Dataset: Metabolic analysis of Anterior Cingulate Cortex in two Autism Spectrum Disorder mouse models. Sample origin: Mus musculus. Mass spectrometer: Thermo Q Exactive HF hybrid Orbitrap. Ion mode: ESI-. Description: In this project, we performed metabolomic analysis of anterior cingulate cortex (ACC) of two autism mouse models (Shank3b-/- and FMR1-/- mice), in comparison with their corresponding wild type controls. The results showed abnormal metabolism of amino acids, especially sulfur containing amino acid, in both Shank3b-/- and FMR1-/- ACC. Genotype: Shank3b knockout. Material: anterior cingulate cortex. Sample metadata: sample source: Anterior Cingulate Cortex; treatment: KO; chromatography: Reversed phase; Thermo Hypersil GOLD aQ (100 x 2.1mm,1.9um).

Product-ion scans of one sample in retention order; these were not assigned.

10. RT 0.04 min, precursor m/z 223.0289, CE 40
mz,intensity
59.967,11
72.956,8
74.991,136
93.002,45
147.076,9
149.010,100
188.798,9
206.998,43
223.029,999

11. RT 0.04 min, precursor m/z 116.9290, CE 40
mz,intensity
54.517,12
93.530,11
99.926,335
100.926,37
108.706,11
114.170,12
116.929,999

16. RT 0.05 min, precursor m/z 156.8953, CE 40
mz,intensity
54.618,77
97.066,127
98.889,91
126.705,82
134.362,88
156.895,999

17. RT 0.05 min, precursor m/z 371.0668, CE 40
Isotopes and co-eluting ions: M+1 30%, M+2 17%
mz,intensity
74.991,76
77.005,89
89.043,232
149.010,377
214.877,74
223.029,999
302.285,277
371.067,120

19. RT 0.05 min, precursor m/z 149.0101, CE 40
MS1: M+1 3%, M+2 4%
mz,intensity
51.231,163
60.482,176
74.991,233
85.522,172
104.278,175
139.941,157
149.010,999

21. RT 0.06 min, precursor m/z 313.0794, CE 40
mz,intensity
62.032,465
62.967,479
69.881,439
85.026,476
91.022,999
114.118,494

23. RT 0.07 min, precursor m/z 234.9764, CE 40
mz,intensity
59.014,999
129.899,145
143.034,118
186.128,114

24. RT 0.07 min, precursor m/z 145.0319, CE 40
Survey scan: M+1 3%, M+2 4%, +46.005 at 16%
mz,intensity
52.027,133
87.026,746
101.005,186
102.049,142
145.032,999

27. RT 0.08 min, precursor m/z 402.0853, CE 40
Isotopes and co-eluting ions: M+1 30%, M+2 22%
mz,intensity
60.522,977
62.771,805
89.245,900
93.523,999
98.240,943
145.631,964
216.353,968

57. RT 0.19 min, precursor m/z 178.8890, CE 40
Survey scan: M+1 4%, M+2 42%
mz,intensity
78.959,151
96.970,47
147.893,55
148.901,472
155.888,70
161.886,999
162.894,617
163.888,41
178.889,353

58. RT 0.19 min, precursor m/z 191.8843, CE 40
mz,intensity
54.227,790
62.602,651
64.646,715
69.533,775
79.697,707
108.305,808
114.275,796
162.653,999
183.067,752

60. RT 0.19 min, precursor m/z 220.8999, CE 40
mz,intensity
50.003,768
52.780,768
55.254,999
72.152,848
101.141,701
110.674,799
203.610,818

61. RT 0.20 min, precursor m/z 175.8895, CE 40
mz,intensity
78.530,999
110.310,923
138.582,951
150.840,999

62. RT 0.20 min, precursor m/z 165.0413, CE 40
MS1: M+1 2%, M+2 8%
mz,intensity
74.991,110
91.022,86
149.010,999
150.009,60
165.041,124

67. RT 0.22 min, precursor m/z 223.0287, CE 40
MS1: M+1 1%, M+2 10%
mz,intensity
74.991,155
90.031,8
93.002,54
119.107,8
149.010,124
201.127,10
206.998,65
223.029,999

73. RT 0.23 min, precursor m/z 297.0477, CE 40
mz,intensity
50.042,135
125.877,221
139.127,176
149.010,661
264.986,346
291.122,151
297.047,999

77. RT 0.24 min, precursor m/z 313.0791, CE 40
mz,intensity
55.618,560
59.700,550
61.790,609
66.317,511
91.022,999
103.607,542
106.990,505
109.685,529
114.171,541
156.231,532
219.468,539
232.755,567
243.315,539

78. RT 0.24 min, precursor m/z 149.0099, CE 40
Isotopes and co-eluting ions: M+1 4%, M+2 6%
mz,intensity
66.040,174
74.991,227
93.002,204
149.009,999

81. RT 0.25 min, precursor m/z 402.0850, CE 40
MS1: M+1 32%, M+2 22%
mz,intensity
56.140,852
61.033,796
67.745,794
68.990,859
99.266,908
114.178,826
115.695,817
117.450,805
126.270,751
147.607,999
149.033,832
162.258,747
165.561,839
174.476,768

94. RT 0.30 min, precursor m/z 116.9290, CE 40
mz,intensity
60.005,249
99.926,471
104.087,227
116.929,999

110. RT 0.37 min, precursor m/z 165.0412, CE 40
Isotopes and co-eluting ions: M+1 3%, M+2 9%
mz,intensity
74.991,88
91.022,55
93.002,35
149.010,999
165.041,141

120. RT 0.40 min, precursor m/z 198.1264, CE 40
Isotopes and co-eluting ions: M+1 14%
mz,intensity
65.079,891
122.176,919
131.154,999
157.012,985

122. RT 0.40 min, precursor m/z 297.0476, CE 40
mz,intensity
141.820,184
149.010,632
264.985,356
281.016,189
297.048,999

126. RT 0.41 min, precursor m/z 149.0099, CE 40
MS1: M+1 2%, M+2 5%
mz,intensity
71.445,200
74.991,216
101.134,193
104.415,183
114.170,235
149.011,999

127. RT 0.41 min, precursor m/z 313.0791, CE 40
mz,intensity
59.710,495
76.545,568
78.128,561
85.475,545
91.022,999
103.792,589
236.524,643
295.355,581

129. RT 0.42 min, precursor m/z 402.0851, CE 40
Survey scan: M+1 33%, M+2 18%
mz,intensity
74.616,831
196.859,999
302.310,873
329.829,865

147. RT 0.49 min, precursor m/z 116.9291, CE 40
mz,intensity
59.760,780
89.332,755
116.929,999

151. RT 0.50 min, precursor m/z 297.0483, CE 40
mz,intensity
100.003,126
149.010,779
162.873,148
239.082,160
264.986,268
297.047,999

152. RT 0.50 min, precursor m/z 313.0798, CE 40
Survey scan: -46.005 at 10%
mz,intensity
59.079,470
62.079,378
64.898,390
91.022,999
101.136,403

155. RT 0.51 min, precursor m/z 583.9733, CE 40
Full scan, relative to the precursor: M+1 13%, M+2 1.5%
mz,intensity
61.065,849
234.089,999
404.979,907
410.486,979
476.665,964

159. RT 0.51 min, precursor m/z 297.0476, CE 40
mz,intensity
149.010,673
227.848,122
264.987,293
271.095,132
297.047,999

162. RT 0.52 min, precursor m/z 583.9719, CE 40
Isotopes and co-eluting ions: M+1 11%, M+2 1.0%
mz,intensity
98.121,668
272.219,861
302.283,999
349.295,791
519.500,871

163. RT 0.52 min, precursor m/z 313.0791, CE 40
mz,intensity
58.342,768
91.022,999
110.359,771
129.578,880
210.938,876
297.943,839
311.544,799

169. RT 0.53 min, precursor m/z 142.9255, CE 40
mz,intensity
95.990,36
99.926,49
115.921,132
142.925,999

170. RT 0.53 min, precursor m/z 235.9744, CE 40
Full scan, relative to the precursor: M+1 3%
mz,intensity
59.014,999
191.985,94
208.951,32
235.974,54

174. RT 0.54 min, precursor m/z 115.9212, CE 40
mz,intensity
99.926,435
100.926,13
115.921,999

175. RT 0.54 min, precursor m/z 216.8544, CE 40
mz,intensity
59.014,999
100.993,544
129.911,509
184.888,481

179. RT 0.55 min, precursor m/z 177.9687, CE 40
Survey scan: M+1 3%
mz,intensity
59.014,999
90.924,37

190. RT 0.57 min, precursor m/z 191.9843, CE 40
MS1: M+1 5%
mz,intensity
59.014,999
107.927,57

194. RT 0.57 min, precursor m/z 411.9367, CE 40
mz,intensity
59.014,999
99.926,42
191.984,82
233.868,40
234.976,225
235.974,630
